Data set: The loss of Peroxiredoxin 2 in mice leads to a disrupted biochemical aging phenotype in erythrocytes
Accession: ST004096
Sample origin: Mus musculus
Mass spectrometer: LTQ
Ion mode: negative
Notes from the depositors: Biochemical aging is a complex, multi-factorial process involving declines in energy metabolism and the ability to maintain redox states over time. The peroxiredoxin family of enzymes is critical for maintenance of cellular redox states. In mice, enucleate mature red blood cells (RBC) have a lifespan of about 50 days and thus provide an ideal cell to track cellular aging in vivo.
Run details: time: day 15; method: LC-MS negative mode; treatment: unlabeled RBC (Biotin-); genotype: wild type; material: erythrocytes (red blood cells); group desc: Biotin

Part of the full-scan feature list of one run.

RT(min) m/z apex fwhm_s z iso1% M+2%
2.89 298.4 1.9e3 4 - - -
2.89 247.3 1.6e3 3 - - -
2.89 291.4 1.4e3 4 - - -
2.89 332.7 1.4e3 3 - - -
2.89 252.6 1.3e3 3 - - -
2.89 218.1 1.2e3 10 - - -
2.89 419.1 1.2e4 3 1 21 -
2.89 236.0 1.1e4 2 - - -
2.89 235.2 4.6e3 2 - - -
2.89 215.3 4.6e3 2 - - -
2.89 423.1 2.9e3 2 - - -
2.89 231.1 2.6e3 2 - - -
2.89 238.1 2.6e3 4 - - -
2.89 440.1 2.0e3 3 - - -
2.89 297.9 1.8e3 4 - - -
2.89 820.7 1.6e3 1 - - -
2.89 496.7 1.5e3 3 - - -
2.89 306.1 1.3e3 2 - - -
2.89 314.3 1.2e3 6 - - -
2.89 550.4 1.1e3 4 - - -
2.89 308.2 1.0e3 3 - - -
2.89 324.4 1.0e3 4 - - -
2.90 245.9 1.2e4 2 1 20 -
2.90 284.2 4.8e3 4 - - -
2.90 223.1 4.5e3 3 - - -
2.90 144.3 3.5e3 2 - - -
2.90 257.2 2.3e3 5 - - -
2.90 296.0 2.2e3 2 - - -
2.90 363.6 2.2e3 2 - - -
2.90 272.1 2.1e3 3 - - -
2.90 388.2 1.6e3 3 - - -
2.90 436.9 1.3e3 3 - - -
2.90 321.6 1.2e3 3 - - -
2.90 435.1 1.1e3 2 - - -
2.91 299.2 2.3e3 4 - - -
2.91 641.9 2.2e3 3 - - -
2.91 293.2 1.3e3 8 - - -
2.91 300.0 1.1e3 5 - - -
2.91 819.0 1.0e3 4 - - -
2.91 438.9 1.0e3 2 - - -
2.92 639.9 2.6e3 3 - - -
2.92 422.0 1.9e3 5 - - -
2.92 309.2 9.9e2 3 - - -
2.92 385.0 9.8e2 7 - - -
2.92 120.4 2.8e3 16 - - -
2.92 233.1 1.7e3 8 - - -
2.92 503.2 1.1e3 4 - - -
2.93 178.1 1.1e4 2 - - -
2.93 191.1 2.3e3 4 - - -
2.93 190.2 2.2e3 21 - - -
2.93 295.2 1.7e3 12 - - -
2.93 193.1 1.6e3 3 - - -
2.93 204.1 1.3e3 2 - - -
2.94 413.2 2.2e3 3 - - -
2.94 160.3 1.8e3 6 - - -
2.94 414.3 1.0e3 2 - - -
2.95 559.3 7.1e3 2 1 23 -
2.95 241.2 3.1e3 4 - - -
2.95 365.7 2.0e3 2 - - -
2.95 251.0 1.9e3 2 - - -
2.96 250.3 2.0e3 3 - - -
2.97 287.2 1.1e3 3 - - -
2.97 308.6 1.1e3 2 - - -
2.98 350.6 1.1e3 6 - - -
2.98 313.2 1.2e3 6 - - -
2.98 434.5 1.2e3 2 - - -
2.99 189.1 2.7e3 3 - - -
2.99 420.4 9.7e2 4 - - -
3.00 312.4 1.8e3 8 - - -
3.01 266.3 9.9e2 8 - - -
3.01 249.2 1.6e3 7 - - -
3.02 250.7 3.9e3 9 1 15 -
3.02 265.1 1.6e3 5 - - -
3.02 417.4 1.2e3 3 - - -
3.02 156.1 1.1e3 6 - - -
3.02 339.5 9.7e2 3 - - -
3.03 356.6 1.9e3 7 - - -
3.03 418.6 1.1e3 9 - - -
3.03 458.6 9.9e2 3 - - -
3.04 242.5 2.2e3 7 - - -
3.04 268.2 1.8e3 3 - - -
3.04 246.4 1.7e3 6 - - -
3.04 332.6 1.0e3 4 - - -
3.04 267.1 1.6e3 8 - - -
3.04 512.1 1.2e3 2 - - -
3.05 603.3 4.3e3 2 1 60 -
3.05 555.8 1.6e3 3 1 29 -
3.05 418.3 1.2e3 3 - - -
3.07 350.4 1.7e3 3 - - -
3.07 329.6 1.4e3 5 - - -
3.07 272.4 1.2e3 4 - - -
3.08 328.3 1.7e3 5 - - -
3.08 372.5 1.6e3 8 - - -
3.08 286.6 1.6e3 5 - - -
3.09 334.6 2.3e3 9 - - -
3.09 396.4 1.2e3 3 - - -
3.10 228.1 5.7e3 3 - - -
3.10 462.2 5.5e3 3 1 31 -
3.10 314.6 1.2e3 9 - - -
3.10 440.5 1.1e3 3 - - -
3.11 156.3 2.4e3 2 - - -
3.11 311.2 2.9e3 4 - - -
3.11 411.8 2.1e3 5 - - -
3.11 409.7 1.3e3 5 - - -
3.11 385.2 1.1e3 2 - - -
3.12 325.8 5.0e3 4 - - -
3.12 301.0 1.9e3 4 - - -
3.12 315.4 1.6e3 4 - - -
3.12 428.9 1.2e3 3 - - -
3.12 240.2 1.2e3 8 - - -
3.13 508.9 7.6e3 3 1 24 -
3.13 287.7 6.7e3 2 1 20 -
3.13 289.8 6.1e3 2 1 28 12
3.13 511.0 4.9e3 2 1 15 -
3.13 506.9 4.1e3 3 1 19 -
3.13 280.0 3.8e3 2 - - -
3.13 278.1 2.8e3 4 - - -
3.13 773.7 1.8e3 2 1 49 -
3.13 196.2 1.7e3 6 - - -
3.13 259.5 1.5e3 4 - - -
3.13 341.6 1.3e3 5 - - -
3.13 429.3 1.1e3 3 - - -
3.13 499.8 9.9e2 4 - - -
3.13 325.1 9.9e2 7 - - -
3.13 775.7 2.1e3 2 1 17 29
3.13 341.9 1.4e3 4 - - -
3.13 339.6 1.3e3 4 - - -
3.13 272.2 1.2e3 4 - - -
3.14 327.8 4.9e3 4 - - -
3.14 302.3 2.6e3 2 - - -
3.15 647.4 4.3e3 2 1 44 -
3.15 411.4 1.8e3 3 - - -
3.15 327.0 1.6e3 5 - - -
3.15 592.5 1.2e3 4 - - -
3.16 462.2 1.0e4 3 1 32 11
3.16 228.2 2.9e3 17 - - -
3.16 361.0 1.4e3 2 - - -
3.17 385.2 2.1e3 2 1 32 -
3.18 329.5 1.9e3 18 - - -
3.19 315.0 1.5e3 3 - - -
3.19 350.2 1.2e3 4 - - -
3.19 378.8 1.2e3 5 - - -
3.19 433.8 1.1e3 4 - - -
3.20 372.7 1.2e3 9 - - -
3.20 328.5 1.6e3 4 - - -
3.20 237.1 1.2e3 11 - - -
3.20 362.0 1.2e3 3 - - -
3.21 462.2 1.0e4 2 1 24 12
3.21 341.1 1.5e3 2 - - -
3.21 438.9 1.3e3 3 - - -
3.21 258.4 1.3e3 6 - - -
3.21 437.7 1.1e3 4 - - -
3.22 160.3 1.9e3 9 - - -
3.22 484.3 1.6e3 3 - - -
3.22 266.4 1.3e3 8 - - -
3.23 440.0 1.1e3 3 - - -
3.23 376.2 1.1e3 4 - - -
3.23 316.6 2.9e3 5 - - -
3.23 364.3 2.1e3 28 - - -
3.23 371.2 1.0e3 2 - - -
3.24 691.4 2.9e3 1 - - -
3.24 192.1 1.4e3 4 - - -
3.24 222.3 1.3e3 3 - - -
3.24 370.3 1.0e3 8 - - -
3.24 407.8 9.9e2 3 - - -
3.24 490.5 9.9e2 5 - - -
3.25 226.4 1.2e3 4 - - -
3.25 373.5 1.1e3 6 - - -
3.26 470.2 2.1e3 2 - - -
3.26 385.1 1.7e3 2 - - -
3.26 236.8 1.1e3 5 - - -
3.26 272.4 1.1e3 4 - - -
3.26 471.2 1.0e3 4 - - -
3.26 417.2 1.3e3 2 - - -
3.26 504.0 1.0e3 4 - - -
3.27 197.0 4.8e3 4 - - -
3.28 202.2 2.7e3 3 - - -
3.28 194.2 2.1e3 24 - - -
3.28 396.1 1.0e3 9 - - -
3.29 524.0 1.0e3 4 - - -
3.29 627.0 1.0e3 2 - - -
3.29 263.1 9.7e2 10 - - -
3.29 314.6 1.5e3 3 - - -
3.29 204.2 1.3e3 13 - - -
3.30 240.1 2.5e3 3 - - -
3.30 427.2 1.0e3 4 - - -
3.30 309.1 9.7e2 10 - - -
3.31 217.0 1.7e3 9 - - -
3.31 260.3 1.1e3 5 - - -
3.32 373.0 2.4e3 6 - - -
3.32 735.5 1.8e3 3 1 54 -
3.32 526.2 1.2e3 4 - - -
3.32 238.1 1.1e3 7 - - -
3.32 251.7 1.0e3 4 - - -
3.32 331.7 1.0e3 9 - - -
3.33 265.1 1.2e3 5 - - -
3.33 360.9 1.1e3 2 - - -
3.33 350.0 1.0e3 3 - - -
3.33 244.9 4.7e3 4 - - -
3.33 396.7 1.1e3 15 - - -
3.34 344.7 1.3e3 8 - - -
3.34 292.5 9.8e2 3 - - -
3.35 440.6 1.7e3 11 - - -
3.35 456.5 1.1e3 5 - - -
3.36 418.8 1.2e3 7 - - -
3.36 260.7 1.2e3 8 - - -
3.36 208.1 4.9e3 2 - - -
3.36 330.7 3.6e3 3 - - -
3.36 482.5 9.9e2 1 - - -
3.37 417.1 1.3e3 6 - - -
3.38 252.1 8.7e3 3 - - -
3.38 393.4 1.3e3 5 - - -
3.38 434.5 1.0e3 3 - - -
3.39 142.3 2.9e3 4 - - -
3.39 441.7 1.1e3 4 - - -
3.39 307.2 1.0e3 3 - - -
3.40 120.3 3.5e3 10 - - -
3.40 220.9 1.3e3 4 - - -
3.40 436.8 1.0e3 3 - - -
3.40 370.7 1.0e3 13 - - -
3.41 144.3 4.7e3 3 - - -
3.41 502.4 1.2e3 5 - - -
3.41 353.1 1.1e3 4 - - -
3.41 235.1 1.0e3 18 - - -
3.41 446.6 9.8e2 3 - - -
3.42 313.2 4.3e3 2 1 34 26
3.42 287.1 1.3e3 5 - - -
3.42 439.9 1.3e3 4 - - -
3.42 392.4 1.2e3 9 - - -
3.42 527.8 1.1e3 4 - - -
3.42 296.4 1.0e3 6 - - -
3.42 372.6 1.5e3 8 - - -
3.43 338.5 1.5e3 9 - - -
3.43 417.8 1.3e3 6 - - -
3.43 350.8 1.1e3 6 - - -
3.43 500.5 1.1e3 5 - - -
3.44 154.2 2.1e3 8 - - -
3.44 309.2 1.0e3 11 - - -
3.44 341.1 9.8e2 17 - - -
3.45 432.2 7.4e3 2 1 24 19
3.45 440.4 2.0e3 2 - - -
3.45 224.1 1.4e3 4 - - -
3.45 454.3 1.2e3 2 - - -
3.45 367.7 1.1e3 5 - - -
3.46 465.0 1.3e3 2 - - -
3.46 324.1 1.3e3 2 - - -
3.46 240.2 1.6e3 6 - - -
3.47 120.5 4.4e3 4 - - -
3.47 471.8 1.1e3 3 - - -
3.47 525.2 1.1e3 4 - - -
3.47 222.1 1.0e3 6 - - -
3.48 456.1 2.1e3 3 - - -
3.48 416.9 1.1e3 7 - - -
3.48 492.9 1.0e3 3 - - -
3.49 387.5 9.7e2 2 - - -
3.49 164.1 1.0e4 3 - - -
3.50 149.1 1.2e4 2 - - -
3.51 302.4 1.0e3 13 - - -
3.51 464.0 1.0e3 6 - - -
3.52 400.1 1.2e3 3 - - -
3.52 518.3 1.2e3 7 - - -
3.52 306.2 1.1e3 8 - - -
3.52 348.5 9.8e2 11 - - -
3.52 144.4 8.2e3 5 - - -
3.52 350.2 1.4e3 5 - - -
3.52 315.1 1.3e3 5 - - -
3.52 396.5 1.0e3 11 - - -
3.53 350.6 1.8e3 20 - - -
3.53 511.9 1.3e3 6 - - -
3.53 453.8 9.8e2 2 - - -
3.54 313.2 2.8e3 3 - - -
3.54 120.3 2.7e3 7 - - -
3.55 395.6 1.1e3 10 - - -
3.55 458.7 9.8e2 6 - - -
3.55 228.2 3.0e3 8 - - -
3.55 352.5 9.8e2 7 - - -
3.56 202.3 2.5e3 3 - - -
3.56 266.5 1.9e3 12 - - -
3.56 441.3 1.8e3 4 1 46 -
3.56 417.3 1.3e3 3 - - -
3.56 265.1 1.2e3 9 - - -
3.56 463.0 1.1e3 2 - - -
3.57 206.1 1.6e3 9 - - -
3.57 331.7 1.5e3 2 - - -
3.57 344.6 1.3e3 6 - - -
3.57 335.6 1.0e3 9 - - -
3.58 476.3 2.0e3 3 - - -
3.58 378.5 1.1e3 2 - - -
3.58 517.5 1.0e3 9 - - -
3.59 328.6 2.1e3 12 - - -
3.59 250.2 1.8e3 4 - - -
3.59 365.2 1.3e3 3 - - -
3.59 953.4 1.0e3 2 1 43 -
3.59 221.1 3.6e3 2 - - -
3.59 222.2 1.4e3 5 - - -
3.59 345.1 1.2e3 3 - - -
3.61 418.0 2.0e3 2 - - -
3.61 418.9 1.4e3 2 - - -
3.61 660.8 1.2e3 4 - - -
3.62 512.5 1.5e3 4 - - -
3.62 303.3 1.2e3 6 - - -
3.62 252.5 1.1e3 4 - - -
3.62 469.1 5.5e3 2 1 35 11
3.62 396.0 1.4e3 4 - - -
3.62 524.5 1.1e3 9 - - -
3.62 514.2 1.1e3 5 - - -
3.62 450.8 1.0e3 2 - - -
3.63 303.8 2.4e3 4 - - -
3.63 267.2 1.9e3 2 - - -
3.63 340.7 1.3e3 4 1 29 -
3.64 440.3 2.4e3 10 - - -
3.64 464.3 2.0e3 6 - - -
3.64 417.5 1.2e3 6 - - -
3.65 272.5 1.9e3 8 - - -
3.65 224.1 1.5e3 4 - - -
3.65 506.1 1.4e3 6 - - -
3.65 242.4 2.9e3 6 - - -
3.65 418.4 2.5e3 2 - - -
3.65 429.6 9.7e2 5 - - -
3.66 413.0 1.4e3 3 - - -
3.66 509.8 1.0e3 2 - - -
3.67 328.5 2.4e3 9 - - -
3.67 267.0 1.8e3 12 - - -
3.67 156.2 1.5e3 8 - - -
3.67 280.3 1.2e3 11 - - -
3.67 392.6 1.1e3 11 1 38 -
3.67 394.7 1.1e3 3 - - -
3.67 463.0 1.1e3 3 - - -
3.67 350.0 1.0e3 3 - - -
3.68 325.1 3.8e3 3 - - -
3.68 339.4 1.4e3 6 - - -
3.68 368.1 1.0e3 2 - - -
3.68 144.3 5.5e3 5 - - -
3.68 325.4 1.9e3 3 - - -
3.68 538.7 1.1e3 5 - - -
3.68 342.7 1.0e3 11 - - -
3.69 484.7 1.5e3 3 - - -
3.69 494.2 1.1e3 2 - - -
3.70 442.7 1.4e3 5 - - -
3.70 338.6 1.2e3 12 - - -
3.70 332.8 1.1e3 8 - - -
3.71 418.1 2.7e3 5 - - -
3.71 350.5 2.3e3 9 - - -
3.71 365.3 1.1e3 6 - - -
3.71 407.5 1.1e3 2 - - -
3.71 310.4 1.0e3 4 - - -
3.72 500.7 1.5e3 7 - - -
3.72 258.3 1.3e3 5 - - -
3.72 273.1 1.1e3 5 - - -
3.72 302.7 1.1e3 7 - - -
3.72 468.6 9.8e2 4 - - -
3.72 480.5 1.2e3 5 - - -
3.72 252.7 1.1e3 3 - - -
3.72 413.7 1.1e3 5 - - -
3.73 418.8 1.7e3 4 - - -
3.73 384.7 1.6e3 3 - - -
3.73 467.9 1.1e3 4 - - -
3.73 367.4 1.0e3 8 - - -
3.74 270.3 1.8e3 20 - - -
3.74 396.0 1.6e3 6 - - -
3.74 417.0 1.5e3 9 - - -
3.74 246.9 1.4e3 7 - - -
3.74 507.0 1.3e3 4 - - -
3.74 329.4 1.3e3 7 - - -
3.74 310.0 1.1e3 2 - - -
3.74 373.5 1.0e3 6 - - -
3.74 354.2 1.0e3 6 - - -
3.75 261.2 1.8e3 22 - - -
3.75 462.2 1.4e3 9 - - -
3.75 300.3 1.2e3 8 - - -
3.75 344.5 1.1e3 2 - - -
3.75 289.0 1.1e3 5 - - -
3.75 545.8 1.0e3 5 - - -
3.75 345.5 1.5e3 5 - - -
3.75 470.5 1.2e3 5 - - -
3.75 432.6 9.9e2 4 - - -
3.76 263.0 1.2e3 4 - - -
3.76 315.0 1.2e3 11 - - -
3.76 338.1 1.2e3 3 - - -
3.76 234.1 1.1e3 7 - - -
3.76 238.1 1.0e3 6 - - -
3.77 207.0 1.8e3 4 - - -
3.77 447.0 1.7e3 3 - - -
3.77 497.2 1.2e3 3 - - -
3.77 371.9 1.1e3 5 - - -
3.77 510.1 1.0e3 2 - - -
3.78 246.1 1.5e3 7 - - -
3.78 266.5 1.2e3 4 - - -
3.78 494.5 1.2e3 1 - - -
3.78 398.7 1.4e3 4 - - -
3.79 286.6 2.1e3 28 - - -
3.79 403.0 1.1e3 5 - - -
3.79 572.2 1.0e3 3 1 35 -
3.80 456.2 1.2e3 9 - - -
3.80 390.5 1.0e3 7 - - -
3.81 301.1 2.1e3 4 - - -
3.81 456.5 1.7e3 12 - - -
3.81 332.9 1.4e3 6 - - -
3.81 521.5 1.1e3 4 - - -
3.81 420.5 1.0e3 6 - - -
